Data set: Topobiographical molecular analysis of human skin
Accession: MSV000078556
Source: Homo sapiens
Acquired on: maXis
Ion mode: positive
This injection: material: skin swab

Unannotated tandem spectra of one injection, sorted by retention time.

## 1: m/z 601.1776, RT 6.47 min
95.0856 (93), 105.0333 (271), 135.0414 (93), 149.0590 (297), 150.0619 (249), 163.0739 (249), 165.0331 (97), 171.0066 (111), 175.0365 (97), 175.0886 (93), 177.1074 (134), 193.0874 (119), 199.1226 (97), 210.1192 (108), 222.1190 (163), 233.0767 (208), 254.1431 (93), 261.1083 (297), 265.1630 (93), 298.7354 (134), 299.0688 (100), 300.2549 (93), 301.1407 (123), 322.2379 (104), 338.2422 (108), 343.1033 (137), 365.1334 (999), 366.1387 (256), 397.2322 (104), 422.3676 (119), 425.2531 (97), 583.4380 (137), 591.4102 (100), 593.9128 (130), 598.3909 (130), 599.3882 (141)

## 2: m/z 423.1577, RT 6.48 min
105.0336 (247), 123.1160 (311), 133.0825 (325), 133.0985 (325), 135.1154 (493), 137.1311 (298), 139.0211 (311), 141.0018 (247), 149.0239 (311), 163.0759 (454), 164.0778 (260), 177.0889 (260), 177.1127 (260), 178.0930 (260), 185.1122 (273), 203.1377 (298), 203.1717 (260), 210.1106 (285), 233.1842 (428), 241.2063 (298), 246.9712 (298), 255.9879 (337), 276.1656 (260), 318.2035 (285), 319.2150 (273), 333.2441 (260), 336.1867 (285), 337.1060 (273), 339.2704 (260), 371.2094 (285), 383.1613 (273), 386.3084 (260), 403.3179 (325), 407.2644 (273), 420.2762 (701), 421.2711 (999)

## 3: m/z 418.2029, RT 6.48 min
91.0522 (58), 92.0586 (51), 105.0320 (467), 106.0370 (104), 111.0451 (53), 118.0880 (76), 131.0784 (63), 148.0184 (58), 157.0609 (51), 160.0752 (66), 160.1330 (61), 163.0741 (999), 163.1079 (53), 164.0775 (269), 171.0690 (58), 177.0994 (48), 187.1384 (61), 203.0782 (53), 221.1393 (74), 222.1160 (63), 235.9642 (48), 239.1419 (53), 263.1370 (51), 271.1481 (91), 272.1555 (104), 273.1537 (53), 283.2345 (53), 337.0220 (58), 337.2082 (53), 339.2265 (51), 379.3582 (53), 380.2908 (51), 385.1331 (56), 397.3507 (63), 398.4020 (53), 403.2780 (51)

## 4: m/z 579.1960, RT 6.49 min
91.0542 (36), 105.0317 (498), 106.0355 (79), 121.1014 (29), 149.0584 (680), 150.0610 (83), 163.0730 (999), 164.0758 (133), 177.1101 (32), 193.0839 (300), 194.0854 (28), 194.1048 (33), 199.0918 (31), 210.1135 (36), 221.1166 (91), 222.1233 (46), 265.1631 (38), 267.1578 (38), 269.1405 (28), 279.2170 (32), 295.6815 (33), 304.1826 (29), 337.1125 (41), 338.1033 (45), 341.0988 (81), 343.1007 (29), 371.1712 (45), 377.2496 (29), 391.3383 (29), 399.1407 (88), 481.3029 (47), 567.8757 (36), 571.8928 (73), 575.4058 (32), 577.3308 (51), 577.4207 (46)

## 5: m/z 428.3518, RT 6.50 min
105.0647 (500), 131.0036 (442), 131.0695 (365), 133.0852 (538), 135.1085 (461), 142.9777 (500), 143.0656 (576), 147.0693 (403), 151.0745 (480), 159.1158 (384), 161.9673 (461), 177.1127 (615), 182.0656 (461), 199.1227 (403), 207.2129 (422), 233.0828 (480), 243.1310 (384), 245.1966 (480), 265.0757 (422), 293.1946 (403), 296.1809 (461), 305.1299 (480), 309.0809 (518), 310.0919 (500), 311.2924 (691), 323.2738 (384), 324.3233 (999), 339.2156 (384), 340.7332 (480), 343.2076 (461), 369.2975 (807), 393.3065 (384), 396.7133 (538), 410.3075 (461), 411.3594 (461), 412.3629 (865)

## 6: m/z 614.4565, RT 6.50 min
112.0846 (233), 128.0778 (278), 133.0846 (289), 163.0750 (267), 177.0901 (255), 183.2102 (244), 212.9153 (233), 225.0442 (267), 226.1700 (289), 253.1964 (222), 267.1481 (278), 275.0831 (233), 297.2426 (233), 298.2511 (233), 309.0828 (511), 319.2274 (255), 320.2165 (222), 329.1267 (322), 338.1055 (344), 371.2113 (244), 371.3760 (222), 375.2600 (322), 397.3630 (300), 415.2508 (267), 439.2529 (433), 475.2246 (233), 524.8284 (289), 530.3540 (300), 577.4100 (233), 596.4495 (233), 597.4535 (766), 598.3932 (267), 598.4608 (377), 599.3760 (233), 604.3953 (278), 612.4633 (999)

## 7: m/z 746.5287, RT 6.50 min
97.1008 (542), 98.9787 (255), 105.0321 (223), 107.0837 (223), 109.1011 (266), 123.1072 (244), 133.0837 (255), 143.0837 (234), 145.1013 (266), 149.1331 (436), 154.0680 (308), 163.0724 (255), 199.1171 (266), 278.1284 (234), 321.1718 (244), 345.8683 (266), 360.8880 (244), 365.1406 (404), 413.2485 (298), 451.2171 (244), 483.3686 (999), 484.3710 (967), 485.2847 (361), 487.1566 (244), 542.3715 (244), 555.2869 (436), 570.8455 (234), 593.1426 (234), 625.9433 (287), 664.2150 (244), 667.3905 (276), 711.4384 (244), 727.4548 (298), 729.5312 (510), 730.5439 (425), 744.5538 (553)

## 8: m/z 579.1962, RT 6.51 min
105.0326 (435), 106.0357 (58), 125.1316 (39), 142.0922 (42), 149.0578 (792), 150.0605 (64), 163.0743 (999), 164.0762 (160), 165.0779 (42), 175.0916 (38), 175.1100 (41), 177.1111 (53), 193.0835 (358), 194.0888 (61), 199.1225 (36), 221.1133 (115), 232.1348 (44), 233.1264 (47), 233.1476 (36), 276.1523 (58), 287.1795 (41), 325.2426 (39), 332.1524 (36), 341.0988 (159), 342.1078 (66), 351.1830 (36), 399.1427 (141), 405.3286 (47), 469.2964 (49), 472.3032 (41), 472.7829 (50), 500.2985 (42), 571.9066 (122), 572.9001 (68), 576.4161 (104), 577.3402 (50)

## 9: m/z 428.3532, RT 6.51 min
102.0642 (342), 105.0647 (314), 109.0989 (642), 112.0782 (314), 129.0786 (385), 133.0618 (314), 133.1008 (328), 141.0537 (328), 142.0746 (314), 145.1036 (314), 159.1132 (342), 171.1070 (371), 177.1151 (328), 187.1437 (328), 199.1445 (314), 210.1105 (328), 215.2044 (328), 229.1547 (342), 246.1032 (328), 251.0873 (371), 256.2104 (400), 265.1671 (385), 281.2224 (371), 285.0071 (328), 285.2254 (385), 295.1892 (328), 295.2473 (485), 309.0803 (385), 313.2048 (342), 314.2542 (328), 369.2913 (927), 386.2300 (371), 411.2904 (342), 411.3556 (999), 412.3586 (699), 413.3816 (328)

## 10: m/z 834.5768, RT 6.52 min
96.0846 (549), 105.0382 (624), 111.0743 (674), 125.0515 (549), 129.9701 (649), 143.0917 (849), 148.1223 (574), 149.0918 (674), 197.0156 (624), 197.0798 (574), 233.1537 (549), 237.0710 (574), 243.1522 (549), 249.1096 (649), 323.2486 (724), 326.2473 (674), 337.0985 (549), 352.1636 (649), 425.3185 (574), 451.2843 (825), 463.2775 (599), 467.4119 (574), 512.3638 (574), 531.2493 (999), 533.2558 (549), 586.7775 (549), 594.3242 (599), 594.7993 (549), 595.7979 (574), 655.8276 (624), 719.8892 (549), 736.2995 (799), 808.9219 (599), 817.5901 (875), 832.4859 (899), 832.6008 (749)

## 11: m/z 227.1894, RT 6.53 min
97.0616 (73), 97.0988 (77), 99.0774 (51), 107.0854 (129), 109.1006 (139), 111.0776 (75), 111.1143 (146), 112.1182 (61), 113.0950 (51), 115.0728 (51), 121.1018 (146), 123.1166 (136), 125.0942 (257), 127.1099 (47), 129.0888 (83), 134.0913 (71), 135.1142 (267), 139.1081 (160), 140.1203 (51), 143.1121 (59), 149.0574 (55), 149.1292 (117), 151.1503 (49), 152.0608 (47), 153.1248 (247), 157.1207 (85), 167.1418 (107), 168.1449 (87), 179.9764 (49), 183.0782 (49), 185.1856 (49), 191.1773 (999), 192.1798 (97), 209.1865 (291), 210.1833 (91), 225.1843 (77)

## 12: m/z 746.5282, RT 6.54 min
97.0987 (62), 99.0835 (73), 109.0989 (73), 119.0858 (68), 171.1039 (73), 189.1090 (87), 226.0683 (68), 227.0498 (76), 227.1240 (73), 245.1373 (60), 271.1631 (73), 271.2581 (60), 302.2022 (62), 325.1459 (76), 325.2407 (65), 341.2586 (65), 359.3221 (60), 365.1279 (65), 389.2054 (60), 391.2068 (65), 432.1811 (71), 438.2637 (73), 459.2553 (68), 483.3664 (999), 484.3671 (296), 485.3692 (65), 491.3610 (60), 507.2734 (65), 547.3436 (76), 599.2249 (62), 607.9436 (62), 659.9583 (79), 726.4012 (71), 729.5314 (122), 730.5327 (130), 744.5445 (98)

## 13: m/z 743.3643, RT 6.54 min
121.0663 (71), 125.0940 (152), 134.0866 (68), 135.1135 (71), 175.0969 (65), 177.1073 (74), 183.2155 (81), 188.1460 (65), 191.0313 (68), 191.1137 (93), 193.0453 (78), 197.0994 (71), 201.0828 (65), 209.0945 (71), 221.1156 (65), 235.9947 (65), 241.1568 (71), 247.0273 (81), 252.1659 (68), 272.1659 (65), 321.2536 (78), 328.2831 (84), 338.1015 (90), 375.1901 (71), 411.1614 (74), 427.1483 (177), 461.1404 (74), 480.2346 (68), 483.3647 (999), 484.3680 (282), 485.3705 (96), 529.2509 (68), 611.8519 (71), 665.8758 (71), 725.4267 (115), 729.5361 (245)

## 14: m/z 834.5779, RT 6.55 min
93.0704 (245), 109.1031 (245), 125.0026 (224), 134.1050 (214), 145.0964 (214), 147.1150 (214), 149.0554 (214), 149.0918 (234), 155.0789 (214), 163.0748 (245), 177.1101 (245), 184.0695 (377), 221.1365 (479), 249.0469 (265), 255.1220 (245), 333.1605 (265), 355.3384 (224), 365.1364 (285), 371.0425 (224), 391.2358 (245), 427.1495 (999), 428.1462 (326), 434.3122 (255), 473.3452 (234), 489.2751 (265), 494.3264 (224), 523.3670 (245), 630.6423 (234), 657.8003 (224), 715.3384 (234), 757.1286 (255), 768.8313 (234), 789.4418 (265), 817.5739 (704), 818.5854 (397), 832.6045 (255)

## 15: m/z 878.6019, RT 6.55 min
152.9619 (410), 183.1186 (375), 185.0797 (428), 189.0962 (410), 193.0425 (464), 209.1232 (482), 223.0621 (375), 223.1542 (428), 227.0648 (392), 231.8956 (392), 237.1506 (749), 265.1597 (571), 269.1665 (446), 277.1742 (500), 285.8435 (535), 319.1687 (392), 335.2249 (464), 337.1013 (410), 337.2117 (410), 345.2767 (410), 365.1282 (428), 378.3352 (428), 424.1631 (410), 439.2401 (446), 496.2733 (428), 568.1786 (392), 575.2676 (999), 576.2877 (428), 593.2827 (392), 597.3040 (392), 633.8568 (464), 647.3575 (392), 672.3248 (428), 825.5692 (535), 861.6118 (874), 875.5496 (553)

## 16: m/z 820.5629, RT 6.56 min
117.0868 (428), 125.0938 (446), 127.0762 (410), 133.0835 (785), 133.1031 (410), 161.1182 (500), 173.1555 (375), 177.1068 (589), 188.1460 (428), 213.2228 (482), 227.0588 (392), 243.0531 (410), 249.1693 (553), 257.2494 (464), 294.1825 (428), 297.0744 (446), 301.2776 (410), 307.1021 (392), 315.2807 (446), 320.2886 (464), 442.1032 (410), 442.2955 (535), 443.3062 (446), 455.3523 (410), 464.1381 (392), 497.2837 (410), 539.2133 (517), 577.4096 (464), 624.4268 (392), 690.0604 (482), 753.5386 (410), 803.5692 (999), 804.5716 (482), 805.5817 (428), 817.5717 (696), 818.6066 (553)

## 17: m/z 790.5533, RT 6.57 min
131.0705 (221), 133.0852 (379), 159.0831 (164), 167.0852 (164), 169.1216 (133), 177.0861 (139), 177.1112 (278), 179.1274 (171), 183.1401 (190), 210.1249 (158), 261.1122 (139), 271.2635 (234), 314.2189 (139), 315.2841 (145), 318.2068 (139), 337.1017 (247), 357.7108 (152), 360.1818 (171), 365.1334 (209), 386.2418 (152), 397.2381 (164), 409.9005 (164), 443.3330 (145), 447.3313 (158), 465.2523 (139), 466.3636 (247), 526.2773 (152), 589.9410 (183), 607.8993 (152), 719.2225 (145), 738.3185 (139), 773.5565 (999), 774.5596 (329), 775.5564 (227), 776.5905 (158), 786.3110 (164)

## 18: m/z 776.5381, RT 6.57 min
133.0829 (368), 141.1624 (263), 175.1469 (242), 216.0890 (273), 221.1391 (273), 227.1317 (242), 237.1353 (263), 242.0715 (263), 263.0748 (315), 265.1629 (389), 301.2710 (358), 315.2912 (242), 393.0468 (263), 397.2336 (337), 419.3206 (242), 424.2654 (242), 442.2703 (242), 454.3558 (252), 502.2081 (252), 503.3091 (326), 509.5640 (295), 548.5699 (252), 591.3447 (295), 592.3610 (452), 593.3455 (252), 599.9306 (284), 612.4863 (326), 641.2562 (284), 757.5552 (242), 759.5405 (999), 760.5402 (715), 761.5427 (431), 761.9173 (252), 771.3691 (263), 773.5655 (389), 774.5638 (431)

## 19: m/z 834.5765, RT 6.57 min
101.0584 (198), 117.0661 (183), 131.0672 (153), 133.0824 (427), 165.0867 (198), 174.0802 (206), 177.1122 (160), 182.8308 (153), 185.1311 (160), 196.9207 (183), 205.1886 (168), 222.1040 (153), 231.0546 (168), 259.2000 (183), 267.1252 (160), 271.2613 (168), 305.1054 (175), 309.1855 (343), 320.2138 (160), 323.1771 (168), 325.2713 (160), 365.1429 (168), 383.2351 (160), 427.1501 (999), 428.1539 (244), 429.1540 (244), 455.3352 (175), 469.2448 (229), 499.3073 (168), 543.9603 (160), 556.8242 (168), 653.3707 (160), 660.8932 (168), 787.4041 (160), 817.5826 (496), 818.5883 (168)

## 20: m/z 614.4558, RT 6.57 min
117.0876 (227), 133.0862 (281), 135.0983 (127), 144.0780 (132), 145.0150 (104), 150.8106 (109), 177.1090 (332), 183.2030 (104), 199.1281 (127), 209.1577 (104), 210.1137 (104), 221.1364 (345), 225.1485 (109), 230.1610 (172), 243.1522 (159), 265.1628 (177), 271.2588 (168), 308.2074 (114), 309.1843 (218), 315.2864 (186), 337.1038 (300), 345.7460 (109), 401.2282 (118), 405.2686 (109), 414.3361 (127), 415.2489 (209), 416.2530 (241), 432.3546 (118), 449.3544 (136), 517.3808 (159), 577.3665 (109), 597.4555 (999), 598.4593 (409), 599.4678 (154), 607.3945 (109), 612.4688 (114)

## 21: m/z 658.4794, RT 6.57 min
94.0743 (160), 95.0855 (173), 123.0850 (173), 124.0774 (179), 143.0679 (173), 205.1402 (179), 221.1303 (192), 227.1337 (160), 227.1606 (166), 239.1422 (154), 254.1334 (166), 273.1112 (154), 277.2238 (173), 309.1785 (179), 311.2130 (173), 343.1530 (166), 349.1629 (154), 361.2580 (154), 365.1327 (493), 375.1817 (154), 395.2334 (166), 419.3288 (154), 441.2841 (160), 451.3327 (218), 459.2930 (231), 461.3495 (166), 480.3740 (154), 482.3837 (730), 510.2599 (160), 559.3652 (166), 621.4078 (205), 639.4293 (359), 641.4809 (999), 642.4866 (339), 643.4978 (263), 652.4410 (154)

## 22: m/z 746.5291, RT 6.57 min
108.0527 (120), 113.0928 (125), 117.0682 (120), 117.0887 (120), 129.0696 (240), 131.0703 (125), 134.0903 (140), 138.0242 (125), 155.1086 (160), 175.1416 (125), 177.1108 (205), 184.0776 (165), 221.1439 (190), 231.0728 (140), 265.1584 (160), 271.2580 (250), 284.1888 (140), 309.1852 (180), 315.2930 (215), 353.2038 (165), 361.1824 (135), 365.1340 (120), 369.1072 (140), 381.8780 (125), 387.2348 (185), 427.1450 (125), 428.1597 (175), 429.1630 (225), 483.3586 (300), 547.3278 (250), 569.3640 (125), 658.9014 (135), 666.2553 (125), 713.4490 (155), 729.5336 (999), 730.5441 (545)

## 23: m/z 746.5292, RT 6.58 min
111.1212 (75), 118.0966 (85), 127.1502 (148), 133.0870 (308), 177.1106 (166), 219.1216 (121), 221.1378 (72), 271.2564 (142), 295.8387 (81), 299.1513 (91), 338.1069 (75), 353.2179 (112), 427.1534 (81), 428.1589 (85), 434.3040 (78), 437.2632 (103), 441.2718 (103), 443.3373 (78), 450.3516 (72), 463.2991 (75), 470.2490 (72), 483.3637 (136), 501.2820 (72), 503.2943 (72), 535.4298 (75), 547.3265 (75), 548.3297 (106), 561.5870 (85), 579.2984 (75), 614.1606 (72), 623.4536 (91), 625.6049 (72), 729.5334 (999), 730.5411 (414), 731.5476 (97), 743.2214 (72)

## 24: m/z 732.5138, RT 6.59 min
112.0824 (209), 121.0686 (171), 127.1479 (179), 128.1475 (201), 133.0841 (343), 134.1027 (164), 161.1107 (164), 161.1309 (171), 163.0722 (261), 175.1154 (171), 177.1105 (507), 181.1011 (179), 183.2101 (171), 209.1232 (194), 221.1352 (567), 231.1182 (164), 270.2473 (164), 301.2701 (268), 327.0720 (201), 328.0653 (164), 353.2167 (171), 365.1355 (865), 366.1362 (283), 367.1444 (186), 376.2963 (164), 398.8783 (171), 529.7588 (194), 547.3314 (171), 548.3240 (254), 553.4311 (179), 589.3233 (186), 715.5186 (999), 716.5302 (939), 726.0210 (179), 729.5308 (760), 730.5266 (440)

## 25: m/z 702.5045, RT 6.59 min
97.0976 (210), 105.0315 (214), 117.0876 (187), 133.0839 (283), 135.1131 (109), 149.0576 (123), 161.1435 (123), 163.0728 (666), 164.0786 (155), 171.0820 (114), 177.1102 (438), 190.1201 (119), 221.1322 (182), 267.1188 (150), 271.2592 (114), 272.2643 (150), 307.1823 (114), 309.1887 (187), 337.1031 (397), 343.1486 (178), 344.1517 (201), 365.1337 (816), 369.1227 (114), 407.0437 (123), 420.2537 (114), 433.2192 (114), 441.2718 (132), 485.2864 (137), 516.3094 (132), 516.7612 (114), 517.3218 (123), 680.4324 (119), 685.5082 (999), 686.5095 (844), 687.5147 (356), 698.8889 (114)

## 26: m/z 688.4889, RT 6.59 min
111.0429 (165), 125.0204 (94), 133.0844 (379), 169.1967 (94), 175.0968 (98), 177.1102 (285), 183.2021 (90), 199.1591 (90), 239.1501 (143), 257.2462 (139), 258.2491 (90), 287.1291 (101), 298.7422 (105), 301.2702 (135), 309.1876 (169), 345.2335 (98), 345.2939 (131), 353.2187 (165), 365.1312 (207), 397.2368 (98), 403.3459 (90), 441.2611 (128), 503.3087 (154), 504.2980 (147), 519.3315 (90), 556.3695 (94), 583.4322 (98), 627.4600 (101), 649.2915 (101), 667.4468 (113), 671.4928 (999), 672.4927 (714), 673.4885 (105), 685.5117 (391), 686.4128 (116), 686.5137 (184)

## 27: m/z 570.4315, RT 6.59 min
97.1007 (64), 133.0833 (334), 134.0869 (64), 137.0287 (69), 155.1062 (62), 161.1151 (108), 177.1110 (352), 178.1179 (62), 197.0162 (67), 221.1324 (123), 225.1545 (64), 243.1399 (69), 261.1509 (62), 265.1623 (157), 271.2585 (123), 284.1755 (62), 309.1919 (85), 315.2863 (131), 316.2972 (90), 333.2114 (62), 339.2155 (64), 343.2690 (64), 371.2256 (326), 372.2466 (90), 428.7863 (62), 467.6700 (77), 480.8076 (77), 481.3028 (64), 551.4194 (103), 553.4299 (999), 554.4317 (249), 555.4322 (82), 560.3580 (64), 568.2689 (72), 568.4424 (123), 568.8520 (82)

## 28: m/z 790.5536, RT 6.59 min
117.0944 (224), 125.0916 (215), 133.0825 (392), 141.0679 (233), 164.1481 (205), 175.0943 (224), 175.1417 (233), 177.1074 (317), 184.0750 (224), 205.1574 (205), 223.1296 (215), 246.9149 (205), 267.0895 (205), 271.2599 (364), 299.1651 (252), 334.2102 (205), 337.0981 (205), 349.8655 (205), 353.2177 (215), 356.2347 (215), 389.8725 (205), 415.2312 (205), 447.3610 (252), 470.2274 (205), 471.2972 (243), 544.2388 (205), 555.2978 (205), 555.6475 (224), 588.5513 (252), 657.3358 (215), 682.7214 (215), 730.5494 (252), 735.4854 (289), 773.5575 (999), 774.5665 (551), 775.5690 (224)

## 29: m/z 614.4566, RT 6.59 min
95.0856 (125), 99.0440 (130), 133.0838 (353), 138.0639 (125), 147.1175 (130), 150.0571 (119), 153.0529 (147), 166.0845 (130), 183.2128 (168), 199.1198 (141), 216.1446 (130), 221.1349 (212), 239.1388 (130), 251.0811 (212), 259.0827 (130), 271.1468 (125), 271.2581 (125), 277.0908 (130), 285.1483 (130), 287.0078 (141), 301.1629 (195), 306.2408 (125), 319.2212 (130), 320.7549 (136), 330.1662 (141), 337.0946 (130), 399.3616 (201), 415.2510 (424), 517.3710 (369), 561.3468 (158), 571.1066 (130), 593.8495 (130), 597.4520 (999), 598.4635 (695), 599.4601 (190), 612.4617 (228)

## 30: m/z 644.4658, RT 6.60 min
117.0888 (89), 123.0785 (51), 133.0850 (284), 149.0562 (114), 168.1071 (48), 169.1940 (53), 175.0908 (69), 177.1097 (405), 178.1129 (61), 213.2197 (114), 221.1374 (279), 257.2448 (203), 265.1654 (120), 272.2661 (59), 281.1549 (51), 283.1754 (53), 301.2718 (162), 307.1474 (55), 309.1889 (69), 315.2886 (100), 327.2027 (53), 345.2915 (50), 353.2134 (86), 354.2158 (89), 365.1317 (118), 387.2403 (58), 407.3406 (61), 415.2536 (84), 459.2784 (142), 562.3965 (51), 583.4398 (53), 627.4662 (999), 628.4713 (383), 629.4731 (83), 641.4846 (101), 642.4872 (120)

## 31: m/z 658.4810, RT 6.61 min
99.1152 (52), 105.0300 (54), 125.1383 (52), 133.0835 (294), 177.1095 (124), 221.1404 (186), 251.0905 (58), 260.1590 (72), 265.0885 (52), 265.1630 (116), 289.0695 (58), 295.2303 (52), 309.1904 (75), 315.2868 (217), 327.2034 (54), 337.0931 (74), 353.2199 (93), 354.2127 (56), 365.1313 (68), 366.1340 (62), 371.2196 (68), 403.3392 (68), 441.2641 (60), 453.3439 (56), 459.2838 (213), 460.2870 (52), 473.3193 (58), 543.3907 (68), 561.3969 (560), 562.3997 (143), 563.4044 (60), 577.3713 (70), 639.4283 (62), 641.4821 (999), 642.4852 (451), 643.4862 (83)

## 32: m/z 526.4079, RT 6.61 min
97.0988 (61), 133.0853 (235), 143.1060 (63), 146.0944 (75), 149.0554 (63), 155.0967 (66), 164.1022 (77), 168.0968 (66), 177.1083 (155), 183.2106 (155), 189.0470 (66), 213.1096 (61), 219.1174 (80), 221.1337 (160), 229.1066 (59), 243.1501 (96), 265.1684 (68), 268.2182 (63), 271.2618 (115), 309.1931 (129), 315.2871 (120), 317.2183 (63), 327.1983 (335), 368.1530 (61), 428.2645 (122), 428.7636 (84), 429.2639 (63), 436.7821 (61), 488.3024 (63), 494.8041 (96), 507.3586 (96), 509.4030 (999), 510.4027 (302), 511.3999 (63), 516.3193 (61), 524.4029 (89)

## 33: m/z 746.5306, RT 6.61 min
117.0683 (94), 125.0916 (94), 127.1457 (94), 163.1130 (94), 167.1418 (106), 177.1085 (98), 223.9688 (106), 229.1608 (102), 235.0885 (94), 240.1606 (98), 248.1504 (110), 265.1634 (143), 283.1709 (90), 315.2892 (86), 337.0976 (86), 354.2262 (106), 373.2287 (90), 374.2011 (94), 383.7297 (86), 397.2492 (115), 400.3687 (86), 426.2499 (102), 429.1568 (90), 431.2929 (172), 459.2639 (90), 490.2594 (94), 520.2289 (98), 547.3357 (176), 608.8460 (90), 641.4706 (90), 685.5147 (115), 689.4496 (90), 729.5328 (999), 729.6952 (98), 730.5447 (217), 743.4310 (135)

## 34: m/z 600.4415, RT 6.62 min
104.9977 (47), 117.0469 (58), 133.0382 (218), 134.0414 (40), 161.0579 (41), 163.0172 (44), 169.1329 (46), 173.0863 (45), 177.0468 (182), 179.0657 (42), 213.1445 (77), 221.0587 (148), 257.1534 (147), 261.0167 (94), 265.0695 (93), 301.1637 (173), 302.1669 (51), 309.0855 (92), 315.1696 (41), 327.0879 (95), 345.1729 (41), 353.0852 (72), 365.0044 (263), 371.0985 (59), 389.1850 (42), 397.0955 (67), 415.1004 (208), 416.1042 (65), 495.2076 (42), 517.1869 (73), 518.1859 (54), 539.2221 (51), 583.2323 (999), 584.2358 (384), 585.2401 (83), 597.2464 (57)

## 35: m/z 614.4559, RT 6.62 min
89.0264 (62), 116.9536 (36), 127.0995 (55), 131.0230 (64), 133.0371 (120), 134.0417 (39), 173.0915 (130), 177.0475 (142), 185.0492 (39), 187.0448 (37), 221.0217 (36), 221.0558 (67), 223.0750 (62), 227.1520 (36), 231.1117 (44), 265.0674 (126), 271.1606 (75), 309.0757 (127), 315.1711 (59), 316.1772 (44), 332.1179 (37), 336.9846 (61), 353.0883 (58), 355.0988 (43), 372.0986 (41), 377.1890 (53), 397.0973 (53), 399.2257 (62), 414.7436 (40), 415.1017 (206), 416.1073 (49), 462.0657 (37), 553.2293 (39), 597.2432 (999), 598.2441 (381), 599.2590 (84)

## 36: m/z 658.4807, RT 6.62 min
131.0207 (53), 133.0381 (306), 141.1136 (55), 144.9635 (64), 148.0649 (62), 177.0468 (132), 183.1478 (55), 189.1221 (62), 194.0054 (62), 221.0588 (79), 232.9866 (75), 243.1032 (57), 261.0196 (55), 265.0680 (141), 276.9980 (55), 286.0245 (57), 299.0932 (57), 310.0972 (53), 315.1696 (121), 331.0899 (57), 336.9843 (81), 353.0884 (136), 354.0968 (77), 358.2346 (55), 361.0619 (64), 365.0046 (134), 377.2057 (53), 441.1135 (59), 459.1143 (273), 543.1902 (64), 561.1963 (999), 562.1978 (295), 563.2012 (62), 641.2542 (550), 642.2548 (214), 643.2679 (97)

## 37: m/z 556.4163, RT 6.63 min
113.0892 (53), 117.0480 (31), 133.0367 (217), 134.0390 (27), 163.0175 (32), 175.0351 (33), 177.0474 (167), 183.1449 (31), 213.1437 (32), 214.1485 (30), 221.0592 (61), 239.0594 (29), 257.1542 (137), 261.0077 (29), 265.0674 (84), 271.1717 (30), 283.0745 (55), 301.1639 (122), 302.1642 (32), 309.0786 (45), 327.0831 (48), 353.0954 (28), 371.0962 (229), 372.0938 (42), 407.1902 (58), 452.1898 (34), 459.1208 (34), 495.2075 (29), 539.1374 (31), 539.2225 (999), 540.2246 (269), 541.1790 (33), 541.2297 (125), 549.6900 (34), 550.6998 (34), 553.1647 (42)

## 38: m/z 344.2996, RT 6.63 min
97.0271 (48), 104.9934 (503), 105.9958 (102), 106.0471 (523), 107.0497 (52), 121.0190 (48), 123.0694 (50), 149.0053 (46), 163.0155 (999), 164.0176 (228), 169.0203 (46), 179.0736 (50), 187.0448 (43), 188.9745 (50), 221.1642 (46), 227.0921 (43), 238.1358 (55), 239.1430 (43), 241.1453 (50), 248.0091 (57), 261.0132 (61), 283.1614 (298), 284.1609 (50), 287.0419 (41), 300.3700 (50), 301.0305 (64), 311.1131 (43), 311.1447 (43), 326.1870 (73), 326.9700 (41), 327.1835 (80), 342.1508 (80)

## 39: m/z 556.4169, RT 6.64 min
117.0058 (33), 127.0564 (53), 132.9900 (268), 133.9927 (30), 135.0046 (35), 162.9579 (49), 176.9848 (230), 197.0517 (59), 213.0671 (60), 220.9798 (82), 226.9618 (30), 227.0756 (35), 242.9810 (35), 257.0636 (130), 264.9766 (65), 271.0664 (33), 282.9739 (47), 301.0592 (94), 302.0619 (40), 308.9665 (83), 315.0607 (34), 326.9670 (35), 345.0519 (38), 370.9637 (173), 371.9633 (37), 450.4558 (29), 451.0398 (35), 453.0121 (29), 458.4664 (44), 495.0349 (45), 498.9867 (50), 507.0009 (31), 539.0309 (999), 540.0339 (349), 541.0330 (71), 554.0419 (81)

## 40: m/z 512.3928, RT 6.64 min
132.9896 (147), 169.0737 (24), 176.9844 (148), 177.9878 (25), 183.0842 (22), 198.9863 (29), 220.9806 (105), 242.9758 (20), 257.0626 (173), 264.9751 (48), 282.9687 (21), 301.0567 (93), 308.9698 (27), 316.0576 (22), 326.9672 (249), 327.9666 (46), 345.0542 (26), 364.8790 (21), 405.9606 (55), 407.0457 (49), 414.9596 (22), 451.0413 (43), 452.0428 (24), 495.0359 (999), 496.0389 (364), 497.0392 (79), 505.5114 (26), 509.0400 (55)
